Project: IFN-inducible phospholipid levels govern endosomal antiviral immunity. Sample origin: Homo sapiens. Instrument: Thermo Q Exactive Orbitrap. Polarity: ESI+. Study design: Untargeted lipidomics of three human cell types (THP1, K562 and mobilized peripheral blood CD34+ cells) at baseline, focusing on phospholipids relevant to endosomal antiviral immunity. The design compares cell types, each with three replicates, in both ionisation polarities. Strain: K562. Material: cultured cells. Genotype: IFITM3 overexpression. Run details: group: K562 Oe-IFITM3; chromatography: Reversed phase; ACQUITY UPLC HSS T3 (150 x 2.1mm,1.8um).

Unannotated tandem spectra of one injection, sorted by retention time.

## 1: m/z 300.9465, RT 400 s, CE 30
[56.8998] 27 | [71.0863] 26 | [102.0924] 34
[104.9931] 35 | [136.9403] 85 | [174.1710] 33
[240.2317] 100 | [241.2358] 40 | [243.2286] 37

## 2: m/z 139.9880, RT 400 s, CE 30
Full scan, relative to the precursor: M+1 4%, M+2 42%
[55.0552] 3 | [56.0504] 18 | [57.0708] 8
[58.0660] 100 | [59.0693] 3 | [67.0551] 3
[70.0659] 9 | [72.0816] 39 | [84.0814] 25
[86.0970] 4 | [113.0964] 2 | [124.1124] 4
[138.1275] 2

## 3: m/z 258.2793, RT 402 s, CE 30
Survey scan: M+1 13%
[58.0661] 14 | [80.9484] 4 | [84.9931] 3
[98.9759] 100 | [114.9831] 7 | [116.9862] 43
[117.0224] 3 | [134.9966] 12 | [135.9565] 4
[140.0019] 10 | [158.0128] 20 | [158.9722] 15
[159.0324] 5 | [175.9857] 9 | [176.0225] 10
[176.9828] 25 | [177.0184] 5 | [177.0432] 9
[195.0550] 3 | [201.0022] 3 | [256.2630] 7
[258.2792] 27

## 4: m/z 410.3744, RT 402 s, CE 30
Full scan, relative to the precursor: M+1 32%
[59.0613] 100 | [92.0778] 13 | [178.1513] 8
[195.9815] 9 | [210.1709] 8 | [210.1938] 8
[378.8264] 8 | [384.4593] 8

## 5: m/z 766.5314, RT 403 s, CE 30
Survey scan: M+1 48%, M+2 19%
[89.0601] 100 | [92.0776] 61 | [107.8459] 38
[119.1139] 42 | [133.0857] 68 | [180.1734] 40
[380.1198] 40

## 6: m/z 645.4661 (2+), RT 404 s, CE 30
[133.0860] 100 | [136.9401] 78 | [177.1116] 47
[281.5070] 47 | [704.8823] 44

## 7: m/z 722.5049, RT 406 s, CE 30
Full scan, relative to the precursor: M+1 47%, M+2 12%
[89.0602] 100 | [92.0792] 42 | [102.9703] 29
[139.0104] 29 | [177.1128] 33 | [292.1624] 36

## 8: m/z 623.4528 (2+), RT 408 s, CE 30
[89.0600] 64 | [91.1648] 37 | [100.0558] 36
[133.0858] 100 | [261.8768] 47 | [397.5101] 42
[533.3601] 42 | [962.6824] 46 | [1071.9761] 44

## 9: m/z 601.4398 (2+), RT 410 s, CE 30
[89.0602] 100 | [102.9339] 25 | [133.0861] 74
[154.2984] 31 | [201.3946] 33 | [222.5749] 26
[248.7967] 25 | [255.7468] 29 | [331.3329] 33
[758.2076] 30

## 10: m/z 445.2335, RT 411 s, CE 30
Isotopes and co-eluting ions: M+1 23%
[59.0613] 100 | [60.0771] 16 | [64.9611] 19
[70.9342] 14 | [73.9484] 15 | [78.8765] 16
[178.9027] 17 | [193.8983] 21 | [419.9090] 20

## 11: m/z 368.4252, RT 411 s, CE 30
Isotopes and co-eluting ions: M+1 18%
[55.9946] 13 | [59.0614] 15 | [102.1282] 22
[104.9930] 20 | [106.9165] 16 | [111.0445] 23
[115.0419] 16 | [129.0547] 32 | [147.0652] 17
[163.9417] 17 | [179.8576] 17 | [368.4234] 100

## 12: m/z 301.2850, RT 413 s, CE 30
[72.0602] 20 | [92.0747] 28 | [116.9985] 23
[240.2317] 100

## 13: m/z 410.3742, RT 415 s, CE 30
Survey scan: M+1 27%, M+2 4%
[59.0613] 100 | [92.0764] 12 | [112.8673] 7
[119.9062] 8 | [132.0559] 7 | [348.7499] 8

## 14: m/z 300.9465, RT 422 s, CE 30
[122.9917] 20 | [136.9401] 32 | [142.0129] 24
[216.2445] 22 | [240.2322] 100

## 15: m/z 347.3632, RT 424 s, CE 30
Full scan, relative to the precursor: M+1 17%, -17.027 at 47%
[59.0613] 31 | [89.0604] 34 | [92.0780] 37
[104.9928] 31 | [118.1229] 100 | [230.2480] 72

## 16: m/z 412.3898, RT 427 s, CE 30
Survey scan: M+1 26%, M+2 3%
[59.0613] 100 | [89.0603] 6 | [119.0861] 5
[136.9399] 5

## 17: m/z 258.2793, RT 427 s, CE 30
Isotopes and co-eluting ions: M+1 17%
[58.0660] 11 | [80.9484] 5 | [98.9759] 100
[114.9833] 5 | [116.9863] 44 | [117.0229] 7
[134.9970] 13 | [135.0330] 6 | [135.9569] 5
[140.0021] 9 | [157.9748] 4 | [158.0122] 16
[158.9725] 21 | [159.0075] 4 | [159.0330] 5
[175.9852] 10 | [176.0230] 9 | [176.9826] 27
[177.0433] 10 | [195.9895] 6 | [256.2634] 7
[258.2788] 21

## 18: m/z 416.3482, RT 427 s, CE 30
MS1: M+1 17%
[59.0614] 100 | [61.8904] 12 | [71.0862] 15
[92.0772] 31 | [245.7458] 15 | [413.3233] 19
[414.3278] 16

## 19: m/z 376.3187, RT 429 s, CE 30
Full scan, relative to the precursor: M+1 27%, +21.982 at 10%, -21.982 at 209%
[59.0613] 46 | [82.0774] 27 | [113.8874] 26
[118.1228] 100 | [183.0265] 31 | [192.8371] 26
[258.2799] 83

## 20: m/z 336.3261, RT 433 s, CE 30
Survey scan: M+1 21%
[59.0611] 60 | [86.9813] 58 | [92.0773] 100
[102.0334] 60 | [109.1018] 69 | [126.1050] 54

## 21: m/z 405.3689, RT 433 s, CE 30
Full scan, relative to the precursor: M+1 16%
[59.0612] 100 | [64.9643] 15 | [66.0580] 16
[68.0725] 16 | [70.9042] 15 | [89.0603] 45
[92.0780] 34 | [104.9928] 24 | [112.9731] 16
[133.0853] 19 | [328.7508] 17

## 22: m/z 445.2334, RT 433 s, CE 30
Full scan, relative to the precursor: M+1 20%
[59.0613] 100 | [104.9927] 12 | [184.8922] 13
[219.2271] 11

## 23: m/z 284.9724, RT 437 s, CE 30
[59.0609] 44 | [61.9290] 43 | [69.0708] 64
[81.0707] 57 | [104.9927] 83 | [107.9674] 57
[120.9662] 100

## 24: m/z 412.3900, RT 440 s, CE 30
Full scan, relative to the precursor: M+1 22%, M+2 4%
[58.0897] 7 | [59.0613] 100 | [272.9565] 7
[281.7531] 8

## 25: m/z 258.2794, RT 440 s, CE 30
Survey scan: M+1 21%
[58.0661] 13 | [92.0768] 6 | [98.9759] 100
[114.9831] 5 | [116.9863] 42 | [117.0231] 6
[134.9965] 11 | [135.9565] 4 | [140.0018] 12
[158.0124] 19 | [158.9723] 18 | [159.0074] 4
[159.0320] 4 | [175.9855] 11 | [176.0234] 10
[176.9830] 27 | [177.0183] 4 | [177.0441] 15
[177.9806] 5 | [194.9926] 6 | [256.2634] 10
[258.2793] 20

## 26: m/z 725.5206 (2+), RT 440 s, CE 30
[103.3209] 47 | [133.0859] 100 | [146.2704] 39
[177.1122] 42 | [225.2819] 51 | [310.8229] 42
[344.9155] 43 | [807.0757] 48 | [846.8826] 45
[1296.9415] 50 | [1384.9711] 54

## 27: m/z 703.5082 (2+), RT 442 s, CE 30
[117.8760] 49 | [133.0864] 86 | [138.0937] 50
[177.1116] 100 | [192.4843] 42 | [203.1733] 44
[527.7247] 44 | [760.2925] 48

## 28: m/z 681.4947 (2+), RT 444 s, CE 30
[110.8122] 28 | [133.0860] 100 | [146.5427] 34
[165.0904] 28 | [177.1124] 28 | [381.9046] 32
[524.2554] 30 | [742.9316] 32 | [1093.1799] 37
[1141.5074] 34

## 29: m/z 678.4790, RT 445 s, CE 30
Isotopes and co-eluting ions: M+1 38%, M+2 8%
[71.0864] 24 | [89.0603] 100 | [92.0787] 37
[112.9117] 24 | [133.0858] 56 | [184.0728] 37
[225.0334] 28 | [304.9223] 26 | [331.2721] 27
[337.1758] 28 | [390.3427] 30 | [512.2107] 27
[571.3479] 24

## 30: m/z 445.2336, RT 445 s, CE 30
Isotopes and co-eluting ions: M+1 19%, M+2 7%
[54.0517] 9 | [59.0613] 100 | [60.0646] 11
[85.9663] 9 | [144.9267] 11 | [169.8840] 11
[210.0215] 12 | [245.0817] 12

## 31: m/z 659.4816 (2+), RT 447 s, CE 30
[92.0742] 52 | [92.0793] 72 | [109.9296] 41
[110.2369] 40 | [133.0862] 100 | [134.0889] 53
[159.8484] 49 | [177.1113] 81 | [196.5580] 45
[243.4616] 43 | [331.2330] 45 | [485.6479] 43
[1149.1428] 54

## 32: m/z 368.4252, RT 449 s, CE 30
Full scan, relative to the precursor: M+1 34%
[50.9276] 15 | [92.0759] 29 | [92.0808] 21
[100.0637] 15 | [101.0598] 22 | [104.9927] 17
[131.9557] 17 | [368.4255] 100

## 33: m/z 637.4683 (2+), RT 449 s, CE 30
[89.0602] 100 | [96.7353] 19 | [109.3893] 20
[133.0860] 69 | [152.1279] 22 | [177.1114] 40
[309.0482] 29 | [444.0913] 24 | [792.7301] 25

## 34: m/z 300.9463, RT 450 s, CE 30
[102.0919] 26 | [136.9402] 48 | [240.2323] 100

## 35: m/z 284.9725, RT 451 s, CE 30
[83.0864] 58 | [95.0864] 74 | [101.0935] 73
[104.9927] 74 | [128.9537] 100

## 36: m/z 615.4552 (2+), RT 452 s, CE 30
[89.0603] 100 | [115.9007] 21 | [133.0860] 80
[135.6717] 20 | [142.2512] 20 | [177.1113] 32
[296.1086] 21 | [491.1462] 22 | [660.3129] 26
[683.5214] 28

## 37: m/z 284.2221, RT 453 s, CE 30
[59.0612] 79 | [64.9080] 54 | [83.0862] 65
[97.9971] 48 | [103.0759] 60 | [104.9930] 100
[105.9504] 53 | [120.9664] 72 | [231.0242] 58

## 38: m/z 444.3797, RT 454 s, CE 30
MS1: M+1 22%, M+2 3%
[59.0613] 100

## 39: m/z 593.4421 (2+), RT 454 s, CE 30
[87.0452] 24 | [88.4960] 19 | [89.0602] 100
[92.0759] 34 | [95.0225] 21 | [112.4885] 22
[125.0030] 22 | [133.0863] 67 | [148.1658] 21
[165.3848] 22 | [177.1122] 26 | [182.9040] 20
[209.6237] 25 | [233.2293] 25 | [296.8778] 23
[341.2205] 24 | [620.5803] 25 | [675.7814] 27
[787.9387] 30 | [1008.3110] 29

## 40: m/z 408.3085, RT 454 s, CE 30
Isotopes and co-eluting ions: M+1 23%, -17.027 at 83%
[54.0712] 24 | [59.0612] 100 | [81.0192] 87
[81.8817] 25 | [89.0602] 39 | [92.0787] 69
[94.0271] 29 | [118.9944] 29 | [185.7877] 28
[250.1767] 36 | [299.9554] 32 | [334.1865] 31

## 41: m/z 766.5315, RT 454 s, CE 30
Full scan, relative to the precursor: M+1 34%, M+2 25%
[89.0604] 100 | [92.0760] 83 | [102.1753] 65
[102.7296] 74 | [110.1776] 66 | [135.3063] 65
[307.6003] 83 | [352.8427] 61

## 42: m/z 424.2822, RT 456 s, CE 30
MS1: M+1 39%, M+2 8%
[59.0613] 100 | [78.0948] 43 | [88.1127] 91
[89.0604] 59 | [111.9955] 47 | [214.1036] 40
[233.2921] 37 | [313.8286] 43 | [344.0536] 43

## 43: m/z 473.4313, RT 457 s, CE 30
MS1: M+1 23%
[59.0612] 36 | [88.1126] 100 | [222.9461] 8
[324.0644] 9

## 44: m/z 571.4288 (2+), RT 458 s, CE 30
[89.0601] 100 | [92.0787] 35 | [95.3065] 31
[96.9948] 28 | [105.8357] 30 | [122.1817] 27
[133.0858] 91 | [177.1117] 37 | [257.9564] 31
[272.1900] 37 | [405.9487] 31 | [418.9919] 33
[461.3321] 38 | [979.7028] 35 | [1013.8677] 37
[1084.1257] 35

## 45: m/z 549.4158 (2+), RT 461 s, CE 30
[82.1704] 24 | [87.1238] 26 | [89.0603] 100
[100.8593] 24 | [128.9539] 28 | [133.0857] 53
[136.9406] 46 | [170.3714] 25 | [388.3992] 26
[551.3521] 76 | [662.1528] 28 | [824.4023] 33

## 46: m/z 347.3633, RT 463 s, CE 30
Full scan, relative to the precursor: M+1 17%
[59.0614] 33 | [104.9925] 32 | [118.1230] 100
[230.2473] 64

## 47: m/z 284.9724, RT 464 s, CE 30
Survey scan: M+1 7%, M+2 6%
[69.0707] 59 | [78.8718] 49 | [104.9926] 83
[120.9666] 100 | [189.9442] 52 | [197.1939] 49
[221.1169] 58 | [249.1855] 88 | [258.2780] 54

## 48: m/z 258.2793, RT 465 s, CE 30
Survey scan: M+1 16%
[58.0661] 7 | [80.9488] 4 | [92.0795] 3
[98.9759] 100 | [114.9830] 6 | [116.9862] 47
[117.0229] 4 | [134.9967] 11 | [135.9562] 5
[140.0020] 9 | [153.9666] 6 | [158.0123] 18
[158.9728] 17 | [159.0326] 4 | [175.0640] 4
[175.9852] 9 | [176.0235] 9 | [176.9830] 25
[177.0433] 10 | [177.9804] 6 | [256.2621] 6
[258.2792] 13

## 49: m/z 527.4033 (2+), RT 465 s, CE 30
[76.2385] 27 | [88.1126] 33 | [89.0603] 100
[90.4119] 27 | [90.9025] 33 | [97.2445] 32
[103.3451] 31 | [124.0801] 36 | [133.0857] 64
[192.2950] 32 | [234.2558] 37 | [486.6386] 39
[586.9156] 37

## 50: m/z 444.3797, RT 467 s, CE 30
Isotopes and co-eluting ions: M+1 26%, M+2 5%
[59.0613] 100 | [65.2772] 3 | [69.3663] 3
[75.8906] 4 | [76.6344] 3 | [82.8066] 4
[92.0770] 9

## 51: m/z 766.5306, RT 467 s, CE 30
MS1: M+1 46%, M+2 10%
[78.8923] 39 | [89.0605] 100 | [132.9443] 46
[133.0856] 57 | [728.8353] 52 | [748.2132] 58

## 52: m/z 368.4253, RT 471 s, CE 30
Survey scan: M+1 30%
[59.9454] 9 | [80.0482] 10 | [128.9534] 20
[129.0550] 14 | [158.1588] 11 | [174.0235] 12
[245.9462] 13 | [368.4256] 100

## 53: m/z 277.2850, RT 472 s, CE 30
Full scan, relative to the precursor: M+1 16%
[57.0708] 10 | [92.0760] 12 | [98.9759] 100
[112.8962] 16 | [114.9833] 8 | [116.9861] 46
[132.1387] 36 | [134.9963] 14 | [146.1538] 87
[147.1572] 9 | [149.0235] 69 | [153.9670] 15
[158.0115] 14 | [158.9730] 12 | [159.0335] 8
[175.9854] 12 | [176.0230] 11 | [176.9827] 30
[177.0188] 15 | [177.0434] 21 | [177.9800] 9
[194.9941] 9

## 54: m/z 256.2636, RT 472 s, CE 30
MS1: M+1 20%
[58.0659] 31 | [81.8754] 23 | [92.0768] 24
[98.9759] 67 | [104.9931] 31 | [116.9579] 23
[116.9730] 35 | [116.9865] 44 | [119.9483] 20
[121.1013] 26 | [122.8507] 24 | [157.9748] 40
[158.0122] 39 | [175.9854] 95 | [176.0235] 80
[179.2159] 21 | [256.2631] 100

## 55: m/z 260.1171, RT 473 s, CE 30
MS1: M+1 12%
[58.0659] 5 | [96.9222] 6 | [98.9759] 100
[114.9828] 7 | [116.9862] 42 | [132.1385] 38
[134.9967] 16 | [135.9564] 7 | [140.0022] 9
[146.1537] 6 | [153.9665] 5 | [158.0127] 14
[158.9722] 14 | [159.0328] 7 | [160.0452] 10
[175.9848] 7 | [176.0229] 8 | [176.9835] 22
[177.0184] 5 | [177.0432] 9 | [177.9801] 6
[258.2788] 10

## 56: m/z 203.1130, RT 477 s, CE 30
[57.0708] 44 | [62.9826] 27 | [98.9757] 99
[100.0762] 29 | [114.9831] 34 | [116.9859] 28
[118.9677] 52 | [119.0191] 42 | [119.9782] 22
[121.9831] 20 | [133.9909] 31 | [135.9570] 37
[141.1020] 33 | [149.0231] 100 | [153.9670] 19
[158.9727] 23 | [160.0457] 35 | [163.9685] 42
[176.9833] 63 | [177.9810] 69 | [181.9783] 48
[201.1601] 45

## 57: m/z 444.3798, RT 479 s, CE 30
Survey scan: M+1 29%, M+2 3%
[51.7871] 3 | [52.3675] 3 | [52.7559] 3
[54.2243] 3 | [59.0613] 100 | [88.2903] 4
[88.2957] 4 | [161.7283] 4

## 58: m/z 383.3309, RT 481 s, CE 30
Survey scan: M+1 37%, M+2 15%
[73.9749] 29 | [92.0760] 50 | [104.8906] 34
[136.9401] 69 | [383.3285] 100

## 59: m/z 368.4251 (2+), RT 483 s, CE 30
[58.6030] 9 | [59.0613] 11 | [71.0865] 12
[83.7469] 9 | [92.9559] 10 | [101.0603] 11
[102.1287] 11 | [104.9928] 8 | [107.9677] 19
[111.0445] 17 | [127.2002] 9 | [129.0547] 21
[147.0657] 12 | [184.5458] 9 | [202.9680] 9
[287.4988] 9 | [316.6150] 9 | [368.4250] 100
[550.7688] 10 | [602.7929] 9

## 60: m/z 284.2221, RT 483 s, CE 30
[59.0614] 51 | [80.9487] 54 | [114.0384] 46
[120.9664] 100 | [207.0247] 58 | [243.2888] 49
